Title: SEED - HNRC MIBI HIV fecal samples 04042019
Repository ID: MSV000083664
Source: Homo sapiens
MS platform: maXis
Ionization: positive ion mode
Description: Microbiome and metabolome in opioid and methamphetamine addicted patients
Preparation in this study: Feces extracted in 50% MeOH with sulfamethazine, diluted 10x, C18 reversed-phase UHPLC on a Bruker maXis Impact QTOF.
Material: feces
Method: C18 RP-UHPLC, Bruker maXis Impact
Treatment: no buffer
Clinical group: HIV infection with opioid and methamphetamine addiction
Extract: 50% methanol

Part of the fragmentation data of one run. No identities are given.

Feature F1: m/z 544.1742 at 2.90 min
408.092 4
407.090 17
405.091 7
404.096 26
403.094 100
391.066 5
390.063 19
385.082 14
372.050 13
340.077 5
308.090 5
168.066 5
139.093 6
138.089 54
124.073 17

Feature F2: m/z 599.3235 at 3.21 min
599.322 100
508.240 3
315.084 5
255.148 4
236.086 3
215.135 3
207.106 3
187.104 8
145.068 3
141.064 4
130.064 3
129.102 4

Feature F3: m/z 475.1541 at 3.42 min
415.152 8
414.156 27
413.153 100
387.137 7
270.104 4
218.084 5
203.074 20
202.066 9

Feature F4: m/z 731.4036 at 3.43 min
731.404 100
133.083 1

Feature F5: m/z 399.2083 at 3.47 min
399.209 100
397.202 5
396.705 28
396.199 9
394.209 5
393.211 15
375.191 4
374.685 5
374.185 5
361.182 11
349.182 24
317.152 6
305.155 12
261.129 7
217.103 6
207.055 5
177.110 4
163.029 4
161.065 5
145.016 5
133.084 7
89.057 8

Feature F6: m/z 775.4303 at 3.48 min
775.431 100
133.085 1

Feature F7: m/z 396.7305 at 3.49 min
394.202 48
393.207 99
374.186 67
361.181 91
355.080 38
352.678 33
349.181 74
317.150 54
305.154 90
299.146 37
277.097 50
261.129 43
233.065 48
217.107 34
197.022 50
173.074 43
167.063 35
145.016 33
136.074 36
133.084 100
120.080 45
89.058 47

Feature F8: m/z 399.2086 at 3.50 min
399.207 100
396.705 17
393.207 14
361.186 23
357.155 11
349.179 16
317.147 14
305.156 25
303.135 11
301.161 10
261.128 15
251.077 11
233.065 12
218.075 10
217.100 14
182.063 10
174.053 12
162.089 10
161.059 10
133.083 17

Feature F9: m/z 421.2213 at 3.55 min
421.221 100
419.212 9
418.714 9
418.213 11
405.209 11
393.211 11
361.178 8
350.185 5
349.183 13
331.170 4
317.154 7
305.155 13
277.101 4
263.076 4
261.129 4
189.039 7
180.099 12
145.086 4
133.083 9
128.072 4
120.078 5
89.058 10

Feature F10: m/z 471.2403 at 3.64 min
356.267 6
355.263 18
230.156 4
229.153 100
219.147 14
120.079 32
70.064 10

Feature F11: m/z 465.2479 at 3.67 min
465.247 100
463.245 3
462.742 8
462.237 14
450.235 2
449.235 7
440.225 2
437.237 7
405.209 5
394.212 2
393.209 5
361.182 2
349.184 5
305.156 2
261.130 4
233.071 2
177.105 3
138.090 3
137.044 2
133.084 6
120.078 2
89.058 7

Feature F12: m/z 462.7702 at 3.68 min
461.177 38
460.295 57
449.240 76
440.223 44
438.240 50
393.210 78
361.182 57
349.185 42
331.168 49
307.099 38
305.153 51
285.178 40
261.130 83
239.138 38
201.064 41
181.103 63
180.097 83
177.112 62
156.073 38
133.082 100
89.058 82
84.078 40

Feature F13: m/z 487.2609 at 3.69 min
487.261 100
485.301 1
485.255 4
484.755 8
484.296 3
484.253 10
481.261 5
462.239 2
449.234 4
438.303 1
437.234 5
405.205 3
394.212 1
393.208 6
361.181 3
349.181 5
305.154 3
261.129 3
177.111 2
156.074 1
133.083 3
89.058 3

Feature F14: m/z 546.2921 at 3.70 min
546.293 100
544.285 7
543.790 4
543.288 10
542.776 3
437.228 3
435.220 4
405.194 3
384.162 3
345.151 4
309.077 3
305.152 4
229.155 3
215.141 3
201.120 5
180.100 4
166.079 3
156.072 3
139.073 3
133.083 7
100.075 3
89.060 5

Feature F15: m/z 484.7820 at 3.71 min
481.267 34
462.232 17
449.236 45
438.292 21
437.234 82
405.208 41
394.210 17
393.210 68
361.183 29
349.179 50
317.155 18
305.156 50
261.131 22
217.102 16
180.101 27
177.111 30
173.079 17
156.073 18
145.083 26
133.084 96
110.070 23
89.058 100

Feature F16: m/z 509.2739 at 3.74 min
509.273 100
507.269 3
506.767 7
506.267 10
493.261 4
484.251 1
482.263 1
481.260 4
449.235 3
437.236 5
405.209 2
393.206 5
361.180 2
349.182 3
305.155 3
277.095 1
261.130 2
233.069 1
177.111 1
133.084 4
89.058 4
86.093 2

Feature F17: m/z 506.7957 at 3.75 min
493.261 86
484.255 22
482.264 30
481.260 80
449.237 50
438.236 19
437.238 56
419.224 22
405.207 41
394.206 23
393.206 100
361.179 29
349.180 64
331.172 18
317.158 23
305.155 40
201.123 18
180.099 29
177.110 56
133.083 95
120.080 18
89.057 76

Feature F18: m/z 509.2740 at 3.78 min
509.274 100
506.768 6
506.264 10
481.262 8
449.234 5
437.230 9
414.073 5
261.128 8
255.097 5
242.135 5
229.145 7
211.103 17
201.120 5
166.085 6
165.017 7
147.075 5
143.118 6
133.083 10
130.084 6
130.066 7
120.079 5
89.058 12

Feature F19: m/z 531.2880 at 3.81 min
531.288 100
529.280 1
528.783 5
528.281 5
525.283 3
493.258 3
482.262 2
481.262 4
449.232 2
437.235 4
405.206 2
394.217 1
393.208 2
383.160 1
317.158 2
305.154 2
302.147 1
233.068 1
180.099 3
177.109 2
133.084 3
89.058 4

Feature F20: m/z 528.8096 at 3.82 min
525.289 36
493.257 48
481.255 33
465.218 23
450.268 22
449.230 43
437.222 28
394.199 26
393.202 58
367.170 28
302.150 42
263.136 21
180.102 71
177.107 31
166.085 30
136.070 23
133.084 100
110.070 22
89.057 64

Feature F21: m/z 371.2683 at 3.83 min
371.268 100
329.154 8
328.154 61
313.099 2
281.086 3
272.201 4
231.111 6
214.085 3
185.106 8
172.097 3
158.093 3
134.096 5
126.089 4
105.070 2
98.057 3

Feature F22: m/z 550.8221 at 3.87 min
481.263 41
423.119 48
365.144 40
349.174 51
305.156 42
303.171 48
229.156 76
203.067 63
189.115 46
181.101 59
180.098 100
166.084 76
120.080 77
89.059 65

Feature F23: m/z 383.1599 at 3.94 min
383.161 11
366.151 23
365.150 100
364.142 4
363.131 5
350.127 10
349.121 11
338.141 6
337.124 7
336.124 19
237.105 5
223.103 5
222.101 30
220.086 5
211.087 7
208.089 5
207.075 7
195.089 11
193.072 6
124.072 5

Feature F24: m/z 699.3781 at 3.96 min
699.379 100
697.373 8
696.869 8
696.365 10
577.273 1
569.316 2
525.285 4
481.263 2
437.232 4
393.209 3
349.179 3
305.152 3
261.125 2
217.107 1
180.101 2
177.110 3
173.076 2
155.068 1
136.073 1
133.084 7
120.078 1
89.057 4

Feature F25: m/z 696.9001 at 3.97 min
570.301 13
569.312 14
567.309 17
525.290 53
481.263 33
450.166 21
437.234 54
393.208 33
350.193 18
349.180 35
331.174 13
305.154 37
301.152 17
243.117 21
207.101 17
199.096 15
180.099 27
177.108 35
155.070 16
133.084 100
129.099 12
89.058 59

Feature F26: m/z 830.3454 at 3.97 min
528.178 17
403.095 11
304.172 18
303.169 100
181.103 11
180.100 96

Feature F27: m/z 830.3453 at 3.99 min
529.179 5
528.179 14
403.095 11
304.172 22
303.169 94
301.154 5
181.103 10
180.100 100

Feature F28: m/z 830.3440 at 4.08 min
529.180 5
528.179 15
403.094 17
304.171 17
303.168 92
181.103 12
180.100 100
124.074 4

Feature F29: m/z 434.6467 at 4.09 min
249.048 30
248.055 17
247.050 100
207.090 5
197.059 6
180.099 17

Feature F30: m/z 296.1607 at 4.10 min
286.161 15
285.157 70
284.147 6
283.141 20
271.139 12
270.133 15
269.127 10
239.152 9
226.145 8
225.138 18
224.130 6
212.128 16
211.121 36
180.101 13
164.068 44
136.074 36
125.081 45
124.073 100
110.059 52
106.062 7
96.079 18
94.065 5

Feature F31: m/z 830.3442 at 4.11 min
529.182 7
528.179 18
403.094 16
304.172 18
303.168 100
181.103 12
180.100 99
124.073 4

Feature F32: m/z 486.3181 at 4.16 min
486.322 100
484.292 5
484.209 3
424.280 4
389.222 4
362.127 5
360.133 4
340.149 4
301.189 3
269.105 3
195.115 3
187.143 3
180.101 10
124.074 5
84.080 3

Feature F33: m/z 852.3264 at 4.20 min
850.318 5
850.232 5
808.012 6
593.331 6
552.175 5
551.165 11
550.163 51
427.081 7
426.079 28
425.076 100
413.072 13
343.166 8
305.099 5
303.171 5
219.133 8
180.100 12
166.083 5
136.078 8

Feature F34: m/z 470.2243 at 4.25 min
427.130 11
360.144 4
346.145 21
345.143 100
342.133 14

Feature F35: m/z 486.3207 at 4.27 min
486.321 100
484.295 7
468.311 11
343.162 7
301.159 6
231.151 9
192.102 6
166.087 8
165.089 8
124.072 7
120.081 8

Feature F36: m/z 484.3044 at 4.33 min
484.305 100
468.302 3
467.298 17
466.295 45
449.289 6
448.283 15
430.270 4
376.264 2
359.160 3

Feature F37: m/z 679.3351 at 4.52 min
591.318 7
554.249 14
492.249 8
429.162 16
411.154 8
395.157 9
389.167 21
388.280 7
367.164 7
357.180 10
344.167 7
343.161 32
317.185 24
301.154 49
291.168 7
266.100 14
264.085 18
208.095 7
193.102 13
192.100 100
180.098 8
166.085 14

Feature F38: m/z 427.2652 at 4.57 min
427.265 100
425.252 2
425.214 2
208.094 2

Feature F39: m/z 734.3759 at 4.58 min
433.213 5
432.214 19
308.131 12
307.127 54
304.171 26
303.169 75
181.103 15
180.100 100

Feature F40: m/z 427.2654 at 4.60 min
427.264 100
343.166 5
339.101 3
335.224 5
323.131 3
204.111 3
159.115 3
110.070 3

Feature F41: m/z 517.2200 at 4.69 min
515.202 59
503.384 5
485.374 6
435.244 8
417.234 9
396.260 6
395.254 27
162.110 8
144.934 8
142.937 100
132.063 4

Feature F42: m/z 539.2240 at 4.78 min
539.224 100
522.213 2
521.210 4
501.325 1
497.220 1
481.203 2
480.207 6
479.203 19
461.191 2
451.173 1
435.213 1
421.168 1
417.205 1
163.114 1
162.110 16

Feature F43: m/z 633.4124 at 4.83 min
633.413 20
544.384 10
543.378 34
502.321 5
454.295 4
394.273 9
390.285 5
389.286 28
388.283 100
345.177 4
301.149 7
247.136 4
246.134 23
228.119 10
220.096 7
200.127 12

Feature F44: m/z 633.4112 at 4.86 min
633.408 18
544.379 11
543.382 36
502.316 7
490.322 5
454.295 7
442.289 5
412.277 5
394.272 7
389.285 32
388.283 100
301.149 6
246.132 18
228.122 12
218.138 4
200.126 12

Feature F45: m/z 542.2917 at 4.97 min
483.212 8
405.156 7
381.183 7
377.151 10
324.140 13
323.138 31
305.127 11
279.114 9
259.120 10
237.113 7
236.097 14
235.096 49
225.100 8
207.089 32
194.094 18
192.079 14
180.079 7
173.063 7
171.067 8
163.114 13
162.111 100
99.041 35

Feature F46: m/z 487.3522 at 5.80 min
487.353 17
470.346 11
469.351 10
439.199 52
434.215 10
422.188 19
421.187 74
416.208 12
412.211 18
411.202 49
404.179 18
403.177 83
393.194 26
385.167 33
376.178 13
375.183 40
359.182 11
358.176 23
357.171 100
341.175 19
340.167 14
339.161 32

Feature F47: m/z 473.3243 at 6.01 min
473.323 100
471.310 22
399.316 2
306.279 2
175.073 1

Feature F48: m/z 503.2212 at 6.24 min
501.311 11
486.210 6
485.206 19
410.186 5
384.179 13
383.188 18
382.181 100
368.165 8
367.158 10
365.175 5
364.172 7
340.132 4
327.117 4

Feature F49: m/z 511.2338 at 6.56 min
511.235 100
493.226 1
453.228 5
452.221 12
451.215 3
438.202 1
312.286 5
255.231 2

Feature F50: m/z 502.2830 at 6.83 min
499.373 4
452.277 27
451.273 74
434.267 21
433.261 82
417.252 4
416.255 24
415.251 100
398.247 10
397.240 46

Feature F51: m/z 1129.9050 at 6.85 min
360.297 25
359.293 100
341.282 15
323.272 5

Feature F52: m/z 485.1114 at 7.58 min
485.112 100
482.400 9
431.235 8
375.169 59
319.111 24
263.046 18
145.097 5

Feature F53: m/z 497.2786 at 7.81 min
497.279 100
442.218 5
441.214 32
385.149 5

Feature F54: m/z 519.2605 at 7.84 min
519.262 100
517.343 3
364.174 4
363.170 13
307.111 7
251.049 3

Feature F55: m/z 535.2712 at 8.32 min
535.272 100
507.269 10
447.216 5
355.068 9
282.281 5
120.965 5

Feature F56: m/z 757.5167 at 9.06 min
757.519 100
284.812 5
117.087 5

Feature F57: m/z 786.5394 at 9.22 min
786.539 100
465.284 2

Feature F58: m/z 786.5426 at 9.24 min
786.538 100
647.387 4
464.285 4
446.705 3
402.310 4
401.300 5
284.815 4
244.847 4

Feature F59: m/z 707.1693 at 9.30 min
707.169 100
427.311 7
357.064 6
356.068 4
355.067 2
343.013 3
242.846 3
223.059 3
184.887 7
64.977 2

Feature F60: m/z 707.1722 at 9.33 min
707.170 100
431.088 4
401.298 4
373.097 3
358.065 4
357.067 8
355.074 3
284.808 4
